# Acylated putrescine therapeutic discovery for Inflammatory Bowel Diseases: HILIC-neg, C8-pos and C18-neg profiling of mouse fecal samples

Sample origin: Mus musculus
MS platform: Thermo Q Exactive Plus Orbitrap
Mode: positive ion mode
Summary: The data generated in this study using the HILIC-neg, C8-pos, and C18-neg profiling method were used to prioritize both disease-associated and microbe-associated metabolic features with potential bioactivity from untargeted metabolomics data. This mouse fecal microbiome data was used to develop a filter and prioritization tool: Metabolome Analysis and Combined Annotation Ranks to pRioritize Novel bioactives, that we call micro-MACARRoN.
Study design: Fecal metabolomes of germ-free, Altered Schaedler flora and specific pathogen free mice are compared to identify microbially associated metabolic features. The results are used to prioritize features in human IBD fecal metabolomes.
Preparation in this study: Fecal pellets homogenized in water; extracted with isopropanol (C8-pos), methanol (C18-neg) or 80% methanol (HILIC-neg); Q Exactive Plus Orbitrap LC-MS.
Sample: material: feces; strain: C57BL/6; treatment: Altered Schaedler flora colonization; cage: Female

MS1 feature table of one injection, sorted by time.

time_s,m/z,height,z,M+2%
657,306.276,5.7e5,-,-
657,768.665,8.1e5,1,19
658,745.631,4.6e5,1,14
658,772.612,2.2e5,-,-
658,773.620,8.4e5,1,18
658,740.676,7.3e5,1,14
658,789.594,2.4e5,1,25
659,919.735,3.7e5,1,-
659,914.780,5.2e5,1,27
659,578.587,3.8e5,1,-
660,841.609,1.3e6,1,20
660,840.602,3.2e5,-,-
660,836.654,1.2e6,1,23
660,853.680,5.8e5,-,-
660,854.680,5.5e5,1,22
660,399.251,2.7e5,-,-
660,603.440,2.2e5,1,-
661,713.550,2.2e5,-,-
661,907.757,2.8e5,-,-
662,906.753,4.0e5,-,-
663,913.668,4.4e5,1,29
663,766.692,3.0e5,1,-
664,842.722,2.5e5,1,24
666,882.733,1.0e6,1,23
666,754.692,2.3e5,-,-
666,887.689,1.1e6,1,22
666,857.584,2.6e5,-,-
666,896.746,2.5e5,1,33
667,282.204,2.3e5,-,-
667,689.642,8.6e5,1,13
667,667.660,5.3e5,1,-
667,711.605,5.0e5,1,14
667,409.383,3.3e5,1,-
667,792.707,2.5e5,-,-
670,408.308,6.5e5,-,-
671,906.259,9.9e5,1,73
671,237.075,8.6e5,1,-
671,361.327,6.7e5,-,-
671,715.657,4.7e5,1,14
671,693.675,2.2e5,-,-
671,889.666,2.5e5,1,26
671,280.188,2.5e5,-,-
672,296.921,2.5e5,-,-
673,823.678,2.8e5,1,17
673,818.723,4.7e5,-,-
674,819.726,2.3e5,-,-
675,936.778,2.5e5,-,-
677,768.707,8.0e5,-,-
677,710.644,2.3e5,1,-
678,856.739,5.9e5,1,-
678,849.694,1.2e6,1,18
678,769.710,4.4e5,-,-
678,861.693,4.0e5,1,16
678,773.663,3.6e5,1,17
679,882.754,5.0e5,1,-
680,887.710,2.9e5,1,31
680,302.305,2.2e5,-,-
681,799.678,3.6e5,1,-
681,278.245,3.3e5,1,-
682,606.618,3.2e5,-,-
682,794.723,7.1e5,1,-
682,711.605,3.8e5,1,-
682,706.649,8.0e5,1,-
682,409.383,4.5e5,-,-
683,893.688,4.5e5,1,9
684,892.687,1.1e6,-,-
684,781.669,2.3e5,-,-
685,771.605,1.2e6,1,-
685,780.665,3.8e5,-,-
685,782.722,6.3e5,1,-
685,787.678,2.8e5,1,-
686,825.694,8.1e5,1,19
686,925.724,2.9e5,-,-
686,834.753,2.3e5,1,-
686,784.731,4.8e5,1,16
686,863.709,3.9e5,1,25
686,832.738,3.0e5,1,-
687,920.768,7.1e5,1,-
688,938.794,4.4e5,1,-
688,898.867,2.2e5,-,-
688,897.679,5.9e5,1,-
688,879.743,7.4e5,1,26
688,1031.683,2.9e5,1,-
688,695.689,2.6e5,1,-
689,599.502,3.8e5,1,-
689,937.795,3.7e5,-,-
689,258.279,2.3e5,-,-
689,919.702,8.0e5,1,-
689,963.694,4.5e5,1,22
689,978.847,2.2e5,-,-
690,228.933,3.2e5,-,-
690,304.284,4.7e5,-,-
690,327.008,3.7e5,-,-
691,330.336,5.6e5,-,-
692,860.769,7.4e5,1,19
692,369.351,4.3e5,-,-
692,867.683,3.5e5,1,-
692,409.382,3.1e5,-,-
692,714.618,2.5e5,1,-
692,808.738,3.6e5,1,-
692,802.649,2.3e5,1,34
693,884.770,1.2e6,1,-
693,664.602,6.3e5,1,-
693,696.663,2.5e5,1,-
693,687.604,7.9e5,1,15
693,889.725,4.6e5,1,18
693,669.557,3.3e5,1,-
694,801.693,6.4e5,1,-
694,810.752,2.6e5,-,-
696,834.753,6.0e5,1,-
696,939.694,4.4e5,1,-
696,575.502,3.6e5,1,-
696,599.502,3.1e5,1,-
696,244.263,2.4e5,-,-
696,954.848,2.2e5,-,-
696,316.321,1.2e6,-,-
696,258.206,8.0e5,-,-
696,856.749,4.8e5,1,-
697,863.691,9.1e5,1,31
697,855.744,6.9e5,-,-
697,914.790,4.2e5,-,-
697,230.248,2.5e5,-,-
697,1007.679,2.3e5,1,-
697,945.710,2.2e5,1,-
698,708.665,1.0e6,1,17
698,713.619,2.2e5,-,-
698,885.672,1.2e6,1,23
698,842.701,1.0e6,1,17
698,825.674,7.5e5,1,-
698,894.734,3.9e5,-,-
698,895.742,3.6e5,-,-
698,431.351,2.5e5,-,-
699,678.618,9.4e5,1,-
699,847.657,8.2e5,1,18
699,690.618,1.2e6,1,-
699,980.277,9.4e5,1,88
699,658.649,4.2e5,1,13
699,381.351,4.1e5,1,-
699,683.573,3.2e5,1,-
699,370.355,2.6e5,-,-
700,827.710,8.2e5,1,22
700,695.573,6.2e5,1,-
700,704.633,5.1e5,1,-
700,836.769,3.5e5,1,-
700,865.728,2.5e5,1,-
700,922.784,6.7e5,1,-
700,802.763,2.3e5,-,-
701,860.770,1.1e6,1,-
701,882.763,3.5e5,-,-
701,601.518,2.5e5,-,-
701,941.813,2.4e5,-,-
702,965.709,4.8e5,-,-
702,906.749,9.7e5,1,-
702,881.759,5.3e5,-,-
702,372.347,2.2e5,-,-
703,940.807,3.4e5,-,-
703,227.183,3.4e5,-,-
703,329.005,3.1e5,-,-
703,939.813,2.5e5,-,-
703,966.713,2.3e5,-,-
704,811.757,5.8e5,-,-
704,575.503,3.0e5,1,-
704,810.754,9.1e5,-,-
704,634.649,2.8e5,1,-
704,871.703,2.5e5,-,-
706,869.699,1.1e6,1,-
706,929.755,6.4e5,1,21
707,891.741,5.8e5,1,25
708,680.633,9.1e5,1,22
708,687.547,2.4e5,1,-
709,836.770,4.7e5,-,-
710,837.774,3.5e5,-,-
710,961.931,4.1e5,-,-
710,941.709,2.5e5,1,-
710,601.518,2.2e5,1,-
711,875.699,3.0e5,-,-
711,962.265,2.5e5,-,-
711,883.737,2.3e5,1,-
711,862.856,3.2e5,-,-
712,718.650,2.3e5,-,-
713,675.607,3.1e5,1,18
713,713.563,2.5e5,1,-
713,397.383,6.1e5,1,-
713,838.785,6.1e5,1,16
714,710.680,2.5e5,1,-
714,929.755,2.3e5,1,-
714,867.741,2.7e5,1,26
715,862.785,8.9e5,1,-
716,942.823,2.5e5,1,-
716,967.724,2.3e5,-,-
716,720.665,4.9e5,1,-
717,908.765,9.0e5,1,-
717,711.604,9.7e5,1,-
719,682.640,9.4e5,-,-
719,857.748,8.6e5,-,-
719,701.563,3.0e5,-,-
720,871.715,5.3e5,1,-
720,940.832,4.9e5,1,-
720,647.574,4.0e5,1,-
720,893.757,4.0e5,1,30
720,642.619,2.9e5,1,-
721,947.746,2.7e5,1,29
721,718.649,2.6e5,1,-
721,858.752,2.2e5,-,-
722,686.680,2.4e5,1,-
722,817.706,2.4e5,1,-
723,838.786,5.7e5,1,17
724,897.730,1.3e6,1,25
725,880.813,2.2e5,-,-
725,919.773,2.5e5,1,20
726,673.589,1.1e6,1,-
727,713.618,2.3e5,-,-
728,768.723,3.4e5,1,17
728,734.681,3.9e5,1,20
729,725.620,1.0e6,1,16
729,864.801,4.0e5,1,-
729,875.668,2.7e5,1,25
729,1054.296,6.0e5,1,96
729,870.712,5.5e5,1,25
730,677.623,2.3e5,1,-
730,701.611,9.5e5,1,-
730,923.745,1.2e6,1,27
730,716.582,3.7e5,-,-
730,761.575,2.3e5,1,-
731,912.686,2.5e5,1,33
731,399.389,5.3e5,1,-
731,317.324,3.0e5,-,-
731,687.604,1.2e6,1,13
731,715.578,6.4e5,-,-
731,385.383,2.8e5,1,-
732,665.623,2.3e5,1,-
732,656.634,2.3e5,1,-
733,661.589,2.9e5,-,-
734,857.757,7.5e5,1,24
734,714.624,2.8e5,1,-
734,866.817,2.4e5,-,-
735,713.621,4.4e5,-,-
735,949.760,3.3e5,1,-
735,895.773,2.4e5,1,33
735,942.848,4.3e5,1,28
738,852.697,2.4e5,-,-
739,831.723,1.1e6,1,19
739,431.352,6.0e5,1,-
739,842.774,2.8e5,1,-
739,853.704,9.1e5,1,19
739,892.833,4.6e5,1,-
739,899.747,3.4e5,-,-
740,954.848,3.3e5,1,28
743,710.681,8.1e5,1,16
743,399.399,4.9e5,1,-
743,679.639,4.1e5,1,-
743,717.595,3.6e5,-,-
744,698.672,5.5e5,1,-
744,703.627,4.5e5,1,-
744,670.650,6.9e5,1,14
744,675.605,1.1e6,1,14
744,926.766,2.7e5,-,-
746,918.848,6.3e5,1,19
746,925.763,4.0e5,-,-
746,369.352,2.4e5,1,-
746,424.402,3.3e5,-,-
747,423.398,9.3e5,-,-
747,727.636,2.9e5,-,-
747,722.681,2.4e5,-,-
750,689.621,3.0e5,1,-
751,935.804,1.3e6,1,24
751,684.666,2.6e5,-,-
751,944.864,2.3e5,1,32
755,885.788,3.8e5,-,-
756,880.833,6.4e5,1,-
756,886.792,2.3e5,1,-
757,956.864,7.3e5,1,25
757,961.820,5.3e5,1,21
757,677.621,2.4e5,1,-
759,925.814,2.7e5,1,27
760,920.859,4.3e5,1,-
761,906.849,7.3e5,1,21
761,911.804,4.0e5,1,23
761,353.266,3.2e5,-,-
763,703.637,6.0e5,1,15
764,698.682,4.3e5,1,-
767,937.820,5.6e5,1,26
768,932.865,9.0e5,1,-
768,927.830,3.3e5,1,-
769,922.874,5.7e5,1,27
770,397.382,2.2e5,1,-
774,381.297,2.5e5,1,-
774,958.880,5.3e5,-,-
774,963.836,3.4e5,1,25
775,959.884,3.4e5,-,-
775,408.308,7.1e5,-,-
778,908.864,2.3e5,1,-
781,306.277,6.6e5,-,-
781,984.896,4.3e5,1,24
781,989.851,3.1e5,1,26
788,278.245,4.1e5,-,-
792,960.895,4.2e5,-,-
792,965.851,3.1e5,1,-
793,961.899,2.9e5,1,-
796,280.188,2.8e5,-,-
796,252.045,2.5e5,-,-
799,376.297,2.7e5,-,-
799,243.215,8.3e5,-,-
799,417.368,4.9e5,-,-
800,986.911,2.4e5,1,-
802,988.921,7.1e5,1,29
802,270.243,2.5e5,-,-
802,993.876,5.2e5,1,26
803,480.850,2.4e5,-,-
804,366.029,2.6e5,-,-
807,246.944,5.6e5,-,-
807,418.880,4.7e5,-,-
807,220.934,7.8e5,-,-
811,315.337,2.5e5,-,-
812,409.383,2.6e5,1,-
812,990.937,7.3e5,1,28
812,996.896,3.9e5,-,-
813,995.892,4.8e5,-,-
814,288.922,1.0e6,-,-
814,350.892,7.7e5,1,-
814,344.875,3.6e5,-,-
814,412.863,3.3e5,-,-
814,258.944,2.4e5,-,-
815,326.931,3.6e5,-,-
815,332.948,3.1e5,-,-
817,296.219,1.3e6,-,-
817,361.327,7.5e5,-,-
817,298.042,5.8e5,-,-
817,442.922,2.5e5,-,-
817,232.928,2.3e5,-,-
817,356.909,2.3e5,-,-
819,297.223,2.3e5,-,-
822,330.068,2.2e5,-,-
824,264.961,3.0e5,-,-
827,294.920,2.7e5,-,-
832,222.994,4.7e5,-,-
843,266.173,3.8e5,-,-
849,409.383,2.5e5,-,-
859,1056.983,7.0e5,1,37
864,282.905,4.1e5,1,-
864,228.933,3.4e5,-,-
865,296.921,2.6e5,-,-
